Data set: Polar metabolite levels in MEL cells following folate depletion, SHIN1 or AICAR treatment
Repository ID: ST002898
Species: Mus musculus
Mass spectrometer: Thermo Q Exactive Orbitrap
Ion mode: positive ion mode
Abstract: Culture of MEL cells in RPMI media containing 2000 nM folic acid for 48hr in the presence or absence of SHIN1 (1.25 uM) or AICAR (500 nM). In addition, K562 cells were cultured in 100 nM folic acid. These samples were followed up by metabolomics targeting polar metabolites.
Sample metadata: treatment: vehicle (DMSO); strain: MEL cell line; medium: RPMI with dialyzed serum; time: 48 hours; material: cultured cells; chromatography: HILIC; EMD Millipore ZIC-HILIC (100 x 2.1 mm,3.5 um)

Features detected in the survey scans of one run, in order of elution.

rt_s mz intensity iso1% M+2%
211 190.035 7.9e5 - -
211 105.055 7.2e5 - -
211 463.137 5.5e5 - -
211 213.124 5.5e5 - -
211 185.081 5.3e5 - -
211 205.035 4.0e5 - -
211 186.040 3.9e5 - -
211 241.081 3.6e5 - -
211 380.119 3.3e5 - -
211 225.087 3.2e5 - -
211 187.041 2.8e5 - -
211 144.066 2.8e5 - -
211 227.066 2.7e5 - -
211 397.126 2.7e5 - -
211 339.032 2.7e5 - -
211 339.060 2.7e5 - -
211 385.106 2.6e5 - -
211 256.082 2.6e5 - -
211 139.014 2.5e5 - -
211 378.104 2.4e5 - -
211 462.141 2.4e5 - -
212 171.040 1.7e6 - -
212 398.110 1.4e6 - -
212 376.140 4.4e5 - -
212 332.084 3.9e5 - -
212 222.061 3.7e5 - -
212 397.114 3.3e5 - -
212 511.162 2.9e5 - -
212 446.109 2.8e5 - -
212 418.098 2.4e5 - -
212 278.145 2.3e5 - -
212 421.109 2.3e5 - -
214 353.125 1.5e6 - -
214 186.090 1.4e6 - -
214 421.163 1.3e6 18 -
214 193.078 9.3e5 - -
214 380.136 9.3e5 15 -
214 120.068 8.0e5 - -
214 458.094 4.4e5 - -
214 512.159 4.4e5 9 -
214 91.717 4.0e5 - -
214 364.116 3.3e5 - -
214 703.575 3.0e5 - -
214 377.163 2.6e5 - -
214 524.140 2.6e5 - -
215 365.113 1.4e6 - -
215 317.050 1.1e6 - -
215 315.130 1.0e6 - -
215 371.126 6.8e5 - -
215 289.066 4.7e5 - -
215 359.076 4.5e5 - -
215 379.140 3.5e5 - -
215 361.057 3.3e5 - -
215 380.100 2.9e5 - -
215 294.118 2.6e5 - -
215 414.168 2.5e5 - -
215 457.098 2.5e5 - -
215 403.066 2.4e5 - -
216 525.138 4.6e5 - -
217 113.039 2.0e6 - -
217 113.063 1.6e6 - -
217 185.101 1.4e6 - -
217 319.084 7.2e5 - -
217 429.148 6.8e5 22 -
217 217.119 5.7e5 - -
217 420.166 4.1e5 - -
217 221.085 3.9e5 - -
217 579.202 3.3e5 - -
217 352.088 2.7e5 - -
217 356.126 2.7e5 - -
217 268.104 2.6e5 - -
217 272.106 2.5e5 - -
217 413.109 2.3e5 - -
218 299.105 1.9e6 20 -
218 387.151 6.4e5 - -
218 455.195 6.3e5 25 -
218 298.108 4.5e5 - -
218 185.158 3.7e5 - -
218 327.100 2.7e5 - -
218 372.130 2.6e5 - -
218 272.088 2.3e5 - -
220 113.080 1.7e6 - -
220 232.154 1.1e6 - -
220 191.048 6.5e5 - -
220 104.107 4.6e5 - -
220 317.098 3.8e5 - -
220 297.108 2.8e5 - -
220 184.072 2.5e5 - -
220 420.319 2.3e5 - -
220 382.098 3.0e5 - -
221 289.055 1.6e6 10 -
221 82.053 6.7e5 - -
221 242.064 5.4e5 - -
221 348.064 4.8e5 - -
221 341.096 4.0e5 - -
221 410.110 3.9e5 - -
221 304.145 2.9e5 - -
221 332.145 2.8e5 - -
221 459.125 2.5e5 - -
221 305.142 1.0e6 7 -
222 160.107 5.7e5 - -
222 233.121 4.4e5 - -
222 288.060 3.4e5 - -
222 211.089 2.6e5 - -
222 301.056 2.6e5 - -
222 222.061 2.3e5 - -
224 126.055 8.9e5 - -
224 299.135 6.6e5 24 -
224 91.717 5.0e5 - -
224 789.618 4.0e5 - -
224 773.624 4.0e5 - -
224 746.571 3.4e5 - -
224 271.117 2.5e5 - -
224 285.108 2.4e5 - -
225 318.082 1.9e6 - -
225 113.078 1.7e6 - -
225 139.050 1.5e6 - -
225 216.019 9.0e5 - -
225 121.040 7.5e5 - -
225 257.094 5.2e5 30 -
225 199.035 4.5e5 - -
225 243.061 4.2e5 - -
227 280.103 1.0e6 - -
227 113.080 9.5e5 - -
227 369.043 6.8e5 19 -
227 232.101 3.9e5 - -
227 315.082 3.8e5 - -
227 382.115 3.5e5 - -
227 337.131 3.2e5 - -
227 719.578 3.1e5 - -
227 263.095 2.4e5 - -
228 220.101 1.9e6 - -
228 260.124 1.0e6 3 -
228 216.051 4.4e5 - -
228 329.116 3.7e5 - -
228 303.119 3.1e5 - -
228 476.104 3.1e5 - -
228 784.584 2.8e5 - -
228 130.159 2.8e5 - -
228 236.113 2.8e5 - -
228 269.077 2.8e5 - -
228 385.017 2.7e5 - -
228 459.077 2.5e5 - -
228 353.108 2.4e5 - -
228 257.113 2.3e5 - -
230 168.066 1.6e6 - -
230 99.055 1.2e6 - -
230 214.071 9.5e5 - -
230 114.091 6.2e5 - -
230 180.075 5.0e5 - -
230 289.073 2.8e5 - -
230 782.568 2.5e5 - -
230 168.029 2.4e5 - -
230 417.064 3.7e5 8 -
231 319.114 1.3e6 20 -
231 303.082 9.1e5 - -
231 211.072 4.4e5 - -
231 318.130 3.2e5 - -
231 775.640 3.1e5 - -
231 312.110 2.9e5 - -
231 409.153 2.8e5 8 -
231 358.075 2.5e5 - -
231 262.092 1.7e6 - -
231 374.124 2.4e5 - -
232 150.113 1.9e6 - -
232 375.121 1.2e6 15 -
232 241.082 8.7e5 - -
232 412.109 7.1e5 21 4
232 159.077 6.9e5 - -
232 342.140 5.4e5 5 26
232 225.087 4.7e5 - -
232 200.056 4.5e5 - -
232 113.024 4.2e5 - -
232 526.141 3.7e5 13 -
232 273.108 3.0e5 - -
232 198.088 2.8e5 - -
232 124.039 2.8e5 - -
232 116.071 2.6e5 - -
232 268.129 2.5e5 - -
232 146.081 2.4e5 - -
234 174.076 1.2e6 - -
234 144.066 8.5e5 - -
234 145.061 7.5e5 - -
234 128.107 4.3e5 - -
234 313.103 3.7e5 - -
234 748.614 3.5e5 - -
234 720.590 3.3e5 - -
234 199.181 3.2e5 - -
234 242.082 3.2e5 - -
234 187.035 3.1e5 - -
234 237.048 2.9e5 - -
234 232.093 2.9e5 - -
234 212.056 2.4e5 - -
234 255.038 2.4e5 - -
234 375.103 2.2e5 - -
235 321.056 2.0e6 13 1
235 203.067 1.6e6 - -
235 228.062 1.3e6 - -
235 186.076 1.2e6 - -
235 170.093 9.1e5 - -
235 204.087 8.4e5 - -
235 167.045 7.8e5 - -
235 151.080 6.6e5 - -
235 220.045 6.1e5 - -
235 338.125 5.0e5 7 -
235 441.143 4.8e5 11 -
235 123.055 3.8e5 - -
235 177.087 2.8e5 - -
235 246.061 2.8e5 - -
235 186.040 2.5e5 - -
235 447.106 2.2e5 15 -
237 248.077 1.4e6 - -
237 180.077 1.3e6 - -
237 218.080 1.2e6 - -
237 197.056 9.1e5 - -
237 289.103 7.3e5 - -
237 184.072 5.1e5 - -
237 256.093 4.8e5 - -
237 200.103 4.8e5 - -
237 83.060 3.4e5 - -
237 250.111 3.0e5 - -
237 332.096 3.0e5 - -
237 292.103 2.7e5 - -
237 324.093 2.5e5 - -
238 404.147 1.3e6 - -
238 153.066 1.2e6 - -
238 215.067 1.1e6 - -
238 320.059 5.9e5 - -
238 230.066 4.3e5 - -
238 403.151 4.2e5 - -
238 173.056 3.6e5 - -
238 814.632 2.9e5 - -
238 213.051 2.8e5 - -
238 209.103 2.6e5 - -
238 224.103 2.4e5 - -
240 114.055 4.2e5 - -
240 74.097 2.9e5 - -
240 212.104 2.5e5 - -
240 405.151 2.7e5 - -
241 116.034 4.1e5 - -
241 394.146 3.5e5 7 -
241 234.134 3.0e5 - -
241 158.009 2.4e5 - -
241 128.034 2.2e5 - -
241 272.088 2.2e5 - -
242 321.082 1.3e6 - -
242 146.981 5.0e5 - -
242 104.107 4.7e5 - -
242 279.159 4.1e5 - -
242 204.051 2.8e5 - -
242 256.129 2.6e5 - -
242 143.062 2.6e5 - -
242 302.135 2.5e5 - -
242 195.077 2.5e5 - -
242 359.038 2.4e5 - -
242 286.104 2.3e5 - -
243 343.114 7.0e5 - -
244 238.092 1.5e6 - -
244 158.191 1.1e6 - -
244 162.040 9.6e5 - -
244 144.982 9.3e5 - -
244 227.103 8.0e5 - -
244 132.102 3.1e5 - -
244 746.571 2.4e5 - -
244 265.119 2.4e5 - -
245 213.087 1.6e6 - -
245 206.083 1.4e6 - -
245 180.151 6.8e5 - -
245 339.112 5.6e5 - -
245 231.061 4.8e5 - -
245 330.082 4.0e5 - -
245 274.091 3.7e5 - -
245 227.066 3.7e5 - -
245 409.126 3.4e5 31 -
245 180.070 3.0e5 - -
247 171.040 1.7e6 - -
247 114.092 1.5e6 - -
247 219.114 1.1e6 - -
247 115.050 1.0e6 - -
247 283.064 8.0e5 - -
247 88.039 3.7e5 - -
247 207.088 3.6e5 - -
247 139.087 3.4e5 - -
247 132.077 3.3e5 - -
247 169.097 3.0e5 - -
247 74.060 3.0e5 - -
247 290.135 3.0e5 - -
247 158.045 2.7e5 - -
247 88.076 2.4e5 - -
248 367.152 1.3e6 17 -
248 234.061 9.8e5 - -
248 176.056 4.6e5 - -
248 272.076 2.9e5 - -
248 255.061 2.9e5 - -
248 222.061 2.7e5 - -
250 229.082 1.4e6 - -
250 274.103 1.2e6 - -
250 276.072 7.1e5 16 -
250 172.061 7.0e5 - -
250 258.109 6.2e5 - -
250 250.075 5.9e5 - -
250 202.035 4.5e5 - -
250 205.087 4.1e5 - -
250 366.156 3.8e5 - -
250 113.035 3.7e5 - -
250 706.538 3.1e5 - -
251 87.052 2.0e6 - -
251 81.045 1.8e6 - -
251 95.024 1.0e6 - -
251 253.111 8.1e5 - -
251 72.044 6.1e5 - -
251 356.119 4.2e5 - -
251 362.038 3.6e5 - -
252 198.098 5.5e5 - -
252 180.068 3.5e5 - -
252 91.717 2.5e5 - -
252 179.093 2.3e5 - -
254 180.095 1.9e6 - -
254 367.140 1.3e6 - -
254 472.110 9.9e5 21 -
254 340.135 8.0e5 4 -
254 143.087 3.7e5 - -
254 380.049 3.6e5 - -
254 157.025 2.8e5 - -
254 427.137 2.6e5 - -
254 228.098 2.2e5 - -
254 303.071 3.7e5 - -
254 279.135 2.2e5 - -
255 180.150 5.4e5 - -
255 471.113 4.8e5 - -
255 143.075 4.0e5 - -
255 556.186 3.4e5 - -
255 180.067 3.4e5 - -
255 390.118 3.2e5 - -
255 369.121 2.5e5 - -
256 490.121 6.5e5 34 -
256 391.102 4.9e5 29 -
257 301.075 9.6e5 - -
257 548.200 7.8e5 - -
257 385.150 7.4e5 - -
257 224.094 4.6e5 - -
257 489.124 3.6e5 - -
257 242.066 3.1e5 - -
257 285.045 3.1e5 - -
257 336.110 2.7e5 - -
257 391.175 2.6e5 - -
257 345.147 2.4e5 - -
258 257.077 2.1e6 11 -
258 181.071 1.4e6 - -
258 163.060 1.3e6 - -
258 226.119 9.9e5 - -
258 149.045 8.0e5 - -
258 180.023 6.3e5 - -
258 272.124 4.7e5 - -
258 103.039 2.9e5 - -
258 306.030 2.3e5 - -
260 180.095 2.0e6 - -
260 331.131 1.9e6 13 -
260 143.087 1.5e6 - -
260 348.093 1.1e6 - -
260 287.088 9.6e5 15 -
260 314.092 9.2e5 - -
260 307.026 5.8e5 - -
260 330.134 5.5e5 - -
261 143.075 1.5e6 - -
261 428.121 6.3e5 15 -
261 72.044 5.2e5 - -
261 253.082 4.3e5 - -
261 84.044 3.9e5 - -
261 340.105 3.6e5 - -
261 121.069 2.9e5 - -
262 286.080 4.3e5 - -
264 180.080 1.5e6 - -
264 405.131 3.4e5 - -
264 91.717 3.1e5 - -
264 433.077 2.9e5 - -
265 144.079 1.9e6 - -
265 112.040 1.2e6 - -
265 159.040 6.8e5 - -
265 146.165 4.6e5 - -
265 221.059 4.5e5 - -
265 137.065 4.4e5 - -
265 344.067 4.2e5 - -
265 163.080 3.3e5 - -
265 532.188 3.3e5 - -
265 154.061 2.8e5 - -
265 330.147 2.8e5 - -
265 258.072 2.4e5 - -
267 107.061 1.7e6 - -
267 298.056 8.1e5 - -
267 371.138 3.9e5 38 -
267 217.118 3.8e5 - -
267 322.094 3.2e5 - -
267 279.059 3.0e5 - -
267 328.124 2.5e5 - -
268 375.090 1.2e6 13 -
268 307.114 7.9e5 - -
268 177.051 6.9e5 - -
268 293.135 6.5e5 - -
268 117.082 3.6e5 - -
